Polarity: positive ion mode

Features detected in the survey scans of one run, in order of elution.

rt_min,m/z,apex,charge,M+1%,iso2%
10.08,140.994,1.1e1,-,-,-
10.08,187.999,5.1e0,-,-,-
10.09,186.965,2.4e1,-,-,-
10.09,115.968,2.3e1,-,-,-
10.12,169.992,8.1e0,-,-,-
10.12,144.985,7.1e0,-,-,-
10.13,111.521,1.8e1,-,-,-
10.13,111.122,9.1e0,-,-,-
10.15,346.298,3.3e1,-,-,-
10.15,112.522,1.1e1,-,-,-
10.15,107.084,6.1e0,-,-,-
10.16,699.367,2.5e1,1,58,-
10.16,367.157,2.4e1,-,-,-
10.16,185.994,1.2e1,-,-,-
10.17,139.994,2.3e1,-,-,-
10.18,115.968,1.9e1,-,-,-
10.18,112.961,1.2e1,-,-,-
10.19,497.318,2.8e1,-,-,-
10.19,366.157,1.6e1,-,-,-
10.20,659.376,3.0e1,-,-,-
10.20,111.986,1.8e1,-,-,-
10.20,102.096,1.6e1,-,-,-
10.20,169.983,1.0e1,-,-,-
10.20,114.973,7.1e0,-,-,-
10.20,101.513,5.1e0,-,-,-
10.21,695.436,1.1e1,-,-,-
10.21,191.188,7.1e0,-,-,-
10.21,182.990,3.3e1,-,-,-
10.21,368.165,1.5e1,-,-,-
10.22,155.002,3.4e1,-,-,-
10.22,107.076,5.1e0,-,-,-
10.22,361.327,4.1e0,-,-,-
10.24,415.224,1.9e1,-,-,-
10.24,241.896,1.8e1,-,-,-
10.24,236.943,4.1e0,-,-,-
10.24,733.299,4.1e0,-,-,-
10.25,113.019,1.2e1,-,-,-
10.26,659.367,2.3e1,-,-,-
10.26,137.993,5.1e0,-,-,-
10.27,130.974,2.8e1,-,-,-
10.27,571.242,8.1e0,-,-,-
10.28,476.291,2.8e1,-,-,-
10.29,476.285,2.6e1,-,-,-
10.29,137.977,8.1e0,-,-,-
10.29,101.013,5.1e0,-,-,-
10.30,568.237,5.1e0,-,-,-
10.30,102.014,4.1e0,-,-,-
10.31,139.990,2.6e1,-,-,-
10.31,135.119,1.1e1,-,-,-
10.32,253.224,8.1e0,-,-,-
10.32,293.210,5.1e0,-,-,-
10.32,110.022,3.7e1,-,-,-
10.32,143.964,2.1e1,-,-,-
10.32,164.001,6.1e0,-,-,-
10.33,519.335,3.9e1,-,-,-
10.33,115.972,2.4e1,-,-,-
10.33,184.991,1.5e1,-,-,-
10.33,114.969,7.1e0,-,-,-
10.33,183.977,5.1e0,-,-,-
10.33,208.949,4.1e0,-,-,-
10.34,116.974,5.1e0,-,-,-
10.34,102.032,5.1e0,-,-,-
10.36,243.896,9.1e0,-,-,-
10.36,101.075,9.0e0,-,-,-
10.36,153.974,5.1e0,-,-,-
10.37,139.996,2.5e1,-,-,-
10.38,102.130,5.1e0,-,-,-
10.38,155.003,2.9e1,-,-,-
10.39,112.520,9.1e0,-,-,-
10.39,137.972,5.1e0,-,-,-
10.40,415.225,8.1e0,-,-,-
10.40,358.178,5.5e0,-,-,-
10.41,101.018,4.1e0,-,-,-
10.42,156.985,1.2e1,-,-,-
10.42,368.153,7.7e0,-,-,-
10.43,110.527,4.1e0,-,-,-
10.43,367.660,1.0e1,-,-,-
10.44,354.282,4.3e1,-,-,-
10.44,135.123,9.1e0,-,-,-
10.44,147.966,7.1e0,-,-,-
10.45,110.024,2.7e1,-,-,-
10.45,733.306,1.3e1,-,-,-
10.45,111.986,1.3e1,-,-,-
10.46,335.266,3.9e1,-,-,-
10.46,261.229,2.5e1,-,-,-
10.46,677.382,1.8e1,-,-,-
10.46,142.964,7.1e0,-,-,-
10.47,660.390,1.5e1,-,-,-
10.47,171.999,6.1e0,-,-,-
10.48,695.404,3.1e1,-,-,-
10.48,126.962,5.1e0,-,-,-
10.48,493.254,4.1e0,-,-,-
10.49,731.302,3.7e1,1,43,-
10.49,368.153,1.9e1,-,-,-
10.49,171.155,5.1e0,-,-,-
10.49,366.154,1.8e1,-,-,-
10.50,497.317,3.1e1,-,-,-
10.50,186.967,2.7e1,-,-,-
10.50,115.969,2.0e1,-,-,-
10.50,113.021,1.1e1,-,-,-
10.50,460.268,5.1e0,-,-,-
10.52,182.992,2.6e1,-,-,-
10.52,241.895,1.5e1,-,-,-
10.52,101.510,6.1e0,-,-,-
10.52,706.837,4.1e0,-,-,-
10.53,100.016,8.1e0,-,-,-
10.54,477.286,1.7e1,-,-,-
10.54,140.965,6.1e0,-,-,-
10.55,140.992,9.1e0,-,-,-
10.56,241.892,1.6e1,-,-,-
10.56,258.885,6.3e0,-,-,-
10.56,287.125,4.1e0,-,-,-
10.57,111.524,2.2e1,-,-,-
10.57,700.372,2.1e1,-,-,-
10.57,110.525,7.8e0,-,-,-
10.57,236.947,6.1e0,-,-,-
10.58,492.294,1.2e1,-,-,-
10.58,159.970,1.0e1,-,-,-
10.58,117.933,5.1e0,-,-,-
10.59,182.986,2.8e1,-,-,-
10.59,185.991,1.2e1,-,-,-
10.59,145.957,1.1e1,-,-,-
10.59,144.986,7.1e0,-,-,-
10.59,294.236,6.1e0,-,-,-
10.59,733.314,5.1e0,-,-,-
10.60,699.369,3.8e1,-,-,-
10.60,155.005,2.3e1,-,-,-
10.62,113.018,1.1e1,-,-,-
10.63,335.273,1.8e1,-,-,-
10.63,112.521,1.1e1,-,-,-
10.63,125.972,6.1e0,-,-,-
10.63,114.017,5.1e0,-,-,-
10.64,130.973,2.2e1,-,-,-
10.64,186.961,2.2e1,-,-,-
10.64,367.163,1.5e1,-,-,-
10.65,114.025,7.1e0,-,-,-
10.65,100.013,6.1e0,-,-,-
10.65,128.954,2.6e1,-,-,-
10.66,139.996,3.1e1,-,-,-
10.67,111.988,1.9e1,-,-,-
10.67,293.218,1.3e1,-,-,-
10.67,102.097,1.3e1,-,-,-
10.68,354.287,2.9e1,-,-,-
10.68,171.999,6.1e0,-,-,-
10.69,112.525,1.6e1,-,-,-
10.69,140.999,1.6e1,-,-,-
10.69,112.959,4.1e0,-,-,-
10.70,184.991,2.9e1,-,-,-
10.70,149.954,4.7e0,-,-,-
10.71,730.296,3.8e1,-,-,-
10.71,142.968,9.6e0,-,-,-
10.71,732.306,5.6e0,-,-,-
10.73,242.894,8.1e0,-,-,-
10.73,677.369,4.1e0,-,-,-
10.74,699.378,3.2e1,-,-,-
10.74,186.961,2.6e1,-,-,-
10.74,130.968,1.9e1,-,-,-
10.74,143.965,1.9e1,-,-,-
10.74,112.521,1.2e1,-,-,-
10.74,145.932,8.7e0,-,-,-
10.74,156.993,8.1e0,-,-,-
10.75,145.966,1.1e1,-,-,-
10.75,142.972,1.1e1,-,-,-
10.76,115.970,1.9e1,-,-,-
10.76,366.160,1.0e1,-,-,-
10.76,696.406,6.1e0,-,-,-
10.76,100.513,3.2e1,-,-,-
10.76,731.307,1.9e1,-,-,-
10.77,699.362,3.7e1,-,-,-
10.77,101.512,8.1e0,-,-,-
10.77,701.344,6.9e0,-,-,-
10.78,102.093,1.8e1,-,-,-
10.78,595.303,1.0e1,-,-,-
10.79,111.525,2.1e1,-,-,-
10.80,172.000,8.1e0,-,-,-
10.80,163.998,4.1e0,-,-,-
10.81,100.510,2.3e1,-,-,-
10.81,130.970,1.7e1,-,-,-
10.81,102.032,6.1e0,-,-,-
10.82,113.019,1.3e1,-,-,-
10.82,137.988,8.1e0,-,-,-
10.82,113.518,4.1e0,-,-,-
10.83,158.969,4.5e1,-,-,-
10.83,391.290,6.1e0,-,-,-
10.83,101.506,4.1e0,-,-,-
10.84,182.988,2.6e1,-,-,-
10.84,184.993,1.9e1,-,-,-
10.84,258.894,9.1e0,-,-,-
10.85,477.298,2.3e1,-,-,-
10.85,159.973,1.2e1,-,-,-
10.85,101.077,1.1e1,-,-,-
10.86,128.957,2.6e1,-,-,-
10.86,201.016,2.1e1,-,-,-
10.87,110.520,6.1e0,-,-,-
10.87,236.944,4.1e0,-,-,-
10.87,278.228,3.2e1,-,-,-
10.87,111.983,2.0e1,-,-,-
10.90,102.096,1.5e1,-,-,-
10.90,114.970,5.1e0,-,-,-
10.90,303.880,4.1e0,-,-,-
10.91,184.989,1.7e1,-,-,-
10.92,171.988,5.1e0,-,-,-
10.93,100.014,1.0e1,-,-,-
10.93,111.987,1.3e1,-,-,-
10.94,127.975,7.1e0,-,-,-
10.94,101.016,5.3e0,-,-,-
10.95,241.896,2.0e1,-,-,-
10.95,185.989,1.1e1,-,-,-
10.96,155.004,2.5e1,-,-,-
10.96,487.263,1.3e1,-,-,-
10.96,138.992,6.1e0,-,-,-
10.97,139.992,3.1e1,-,-,-
10.97,115.970,2.2e1,-,-,-
10.97,140.996,1.2e1,-,-,-
10.97,101.511,5.2e0,-,-,-
10.98,469.243,8.1e0,-,-,-
10.98,107.078,5.6e0,-,-,-
10.98,114.086,4.1e0,-,-,-
10.99,169.990,9.1e0,-,-,-
10.99,171.151,5.1e0,-,-,-
10.99,114.016,4.1e0,-,-,-
11.01,505.263,2.0e1,-,-,-
11.01,185.983,1.1e1,-,-,-
11.02,558.172,9.1e0,-,-,-
11.02,110.525,8.1e0,-,-,-
11.02,130.014,6.1e0,-,-,-
11.02,518.332,4.1e0,-,-,-
11.03,112.956,4.1e0,-,-,-
11.04,184.993,2.2e1,-,-,-
11.04,165.999,1.0e1,-,-,-
11.04,223.993,9.1e0,-,-,-
11.04,153.992,8.1e0,-,-,-
11.04,391.294,4.1e0,-,-,-
11.05,100.512,3.6e1,-,-,-
11.07,101.077,1.1e1,-,-,-
11.08,158.965,3.8e1,-,-,-
11.08,201.010,2.4e1,-,-,-
11.08,102.098,1.7e1,-,-,-
11.09,115.974,2.5e1,-,-,-
11.10,291.208,1.7e1,-,-,-
11.10,117.969,1.4e1,-,-,-
11.10,494.351,6.1e0,-,-,-
11.11,333.254,4.4e1,-,-,-
11.11,579.294,3.6e1,-,-,-
11.11,139.992,3.4e1,-,-,-
11.11,141.000,2.0e1,-,-,-
11.13,185.992,1.1e1,-,-,-
11.13,101.511,4.1e0,-,-,-
11.14,186.969,2.7e1,-,-,-
11.14,561.278,1.1e1,-,-,-
11.14,155.003,2.4e1,-,-,-
11.14,130.973,2.2e1,-,-,-
11.15,413.211,4.1e0,-,-,-
11.16,334.256,1.2e1,-,-,-
11.16,117.965,9.1e0,-,-,-
11.16,243.891,7.1e0,-,-,-
11.17,337.285,1.8e1,-,-,-
11.17,156.993,9.2e0,-,-,-
11.17,506.293,4.1e0,-,-,-
11.18,635.213,1.2e1,-,-,-
11.18,145.963,1.1e1,-,-,-
11.18,100.010,9.1e0,-,-,-
11.19,286.909,4.1e0,-,-,-
11.20,505.268,1.9e1,-,-,-
11.20,142.971,1.3e1,-,-,-
11.20,603.243,6.9e0,-,-,-
11.20,146.979,6.1e0,-,-,-
11.20,494.339,4.1e0,-,-,-
11.21,167.993,5.1e0,-,-,-
11.22,128.959,2.2e1,-,-,-
11.22,334.264,1.7e1,-,-,-
11.23,111.985,1.4e1,-,-,-
11.23,581.314,8.8e0,-,-,-
11.24,353.278,4.4e1,-,-,-
11.24,522.301,3.6e1,-,-,-
11.24,115.970,2.1e1,-,-,-
11.24,100.014,7.1e0,-,-,-
11.26,158.969,4.2e1,-,-,-
11.26,149.034,5.1e0,-,-,-
11.26,165.995,8.1e0,-,-,-
11.27,241.895,1.5e1,-,-,-
11.29,113.020,1.6e1,-,-,-
11.29,635.201,1.2e1,-,-,-
11.29,137.971,7.1e0,-,-,-
11.30,353.284,2.8e1,-,-,-
11.30,100.018,1.1e1,-,-,-
11.30,138.982,6.3e0,-,-,-
11.31,182.986,2.6e1,-,-,-
11.31,223.996,7.2e0,-,-,-
11.31,144.978,5.1e0,-,-,-
11.31,101.015,4.3e0,-,-,-
11.32,143.965,2.0e1,-,-,-
11.32,142.999,9.8e0,-,-,-
11.32,102.131,8.4e0,-,-,-
11.33,117.968,1.0e1,-,-,-
11.33,560.198,7.1e0,-,-,-
11.34,142.966,9.2e0,-,-,-
11.34,125.973,7.1e0,-,-,-
11.35,128.955,1.8e1,-,-,-
11.35,258.890,6.3e0,-,-,-
11.35,213.898,5.1e0,-,-,-
11.36,337.286,1.6e1,-,-,-
11.36,107.075,9.1e0,-,-,-
11.37,128.959,1.8e1,-,-,-
11.37,488.274,1.4e1,-,-,-
11.37,529.254,6.1e0,-,-,-
11.38,410.206,5.1e0,-,-,-
11.39,333.253,3.7e1,-,-,-
11.39,184.990,2.9e1,-,-,-
11.39,113.020,1.9e1,-,-,-
11.39,111.986,1.4e1,-,-,-
11.39,412.214,8.1e0,-,-,-
11.39,506.259,7.1e0,-,-,-
11.41,139.996,3.8e1,-,-,-
11.41,182.988,3.5e1,-,-,-
11.41,201.013,1.9e1,-,-,-
11.41,102.134,5.1e0,-,-,-
11.42,159.977,6.1e0,-,-,-
11.44,102.097,1.5e1,-,-,-
11.44,101.512,6.1e0,-,-,-
11.46,143.969,2.2e1,-,-,-
11.46,100.014,1.3e1,-,-,-
11.46,523.290,1.1e1,-,-,-
11.46,101.078,9.9e0,-,-,-
11.47,532.359,1.5e1,-,-,-
11.47,543.206,6.1e0,-,-,-
11.47,335.273,3.7e1,-,-,-
11.47,182.984,3.2e1,-,-,-
11.47,112.969,9.8e0,-,-,-
11.48,338.288,6.1e0,-,-,-
11.49,100.964,5.1e0,-,-,-
11.50,515.332,7.1e0,-,-,-
11.50,179.008,6.7e0,-,-,-
11.51,112.955,7.1e0,-,-,-
11.52,142.992,1.2e1,-,-,-
11.52,144.985,5.3e0,-,-,-
11.53,354.289,2.9e1,-,-,-
11.53,102.034,8.2e0,-,-,-
11.53,558.199,7.1e0,-,-,-
11.53,288.639,7.1e0,-,-,-
11.54,537.316,3.3e1,-,-,-
11.54,115.970,2.2e1,-,-,-
11.54,128.956,1.9e1,-,-,-
11.54,117.964,1.2e1,-,-,-
11.54,542.295,5.1e0,-,-,-
11.54,243.219,5.1e0,-,-,-
11.54,443.187,4.1e0,-,-,-
11.55,186.973,2.6e1,-,-,-
11.55,287.639,1.1e1,-,-,-
11.56,333.254,2.8e1,-,-,-
11.56,460.296,6.1e0,-,-,-
11.56,536.216,5.1e0,-,-,-
11.57,111.525,2.8e1,-,-,-
11.57,130.972,1.8e1,-,-,-
11.58,137.977,9.1e0,-,-,-
11.58,182.983,3.6e1,-,-,-
11.59,113.021,1.6e1,-,-,-
11.59,112.522,1.3e1,-,-,-
11.60,165.994,1.0e1,-,-,-
11.61,140.999,2.0e1,-,-,-
11.61,223.999,1.0e1,-,-,-
11.61,101.013,7.1e0,-,-,-
11.63,100.017,1.3e1,-,-,-
11.63,110.523,7.1e0,-,-,-
11.63,101.516,6.9e0,-,-,-
11.63,289.633,5.7e0,-,-,-
11.64,527.284,4.1e0,-,-,-
11.64,580.286,9.5e0,-,-,-
11.64,157.000,7.1e0,-,-,-
11.65,579.304,2.5e1,-,-,-
11.65,635.224,9.1e0,-,-,-
11.65,306.286,6.1e0,-,-,-
11.66,111.524,3.0e1,-,-,-
11.66,128.959,2.4e1,-,-,-
11.67,158.965,3.4e1,-,-,-
11.68,537.322,1.6e1,-,-,-
11.68,350.179,4.1e0,-,-,-
11.69,100.014,1.3e1,-,-,-
11.69,101.511,7.1e0,-,-,-
11.69,144.983,7.1e0,-,-,-
11.70,337.283,1.7e1,-,-,-
11.71,201.014,1.6e1,-,-,-
11.73,117.964,9.2e0,-,-,-
11.73,288.915,4.1e0,-,-,-
11.75,537.308,1.6e1,-,-,-
11.75,169.987,7.1e0,-,-,-
11.75,110.023,3.9e1,-,-,-
11.75,241.895,1.4e1,-,-,-
11.76,141.003,1.9e1,-,-,-
11.77,101.074,1.2e1,-,-,-
11.77,258.898,9.1e0,-,-,-
11.77,110.524,6.1e0,-,-,-
11.78,337.287,1.4e1,-,-,-
11.78,137.973,1.0e1,-,-,-
11.79,489.280,1.0e1,-,-,-
11.80,130.970,1.6e1,-,-,-
11.80,597.314,1.0e1,-,-,-
11.80,350.169,4.1e0,-,-,-
11.80,270.887,4.1e0,-,-,-
11.80,158.970,3.7e1,-,-,-
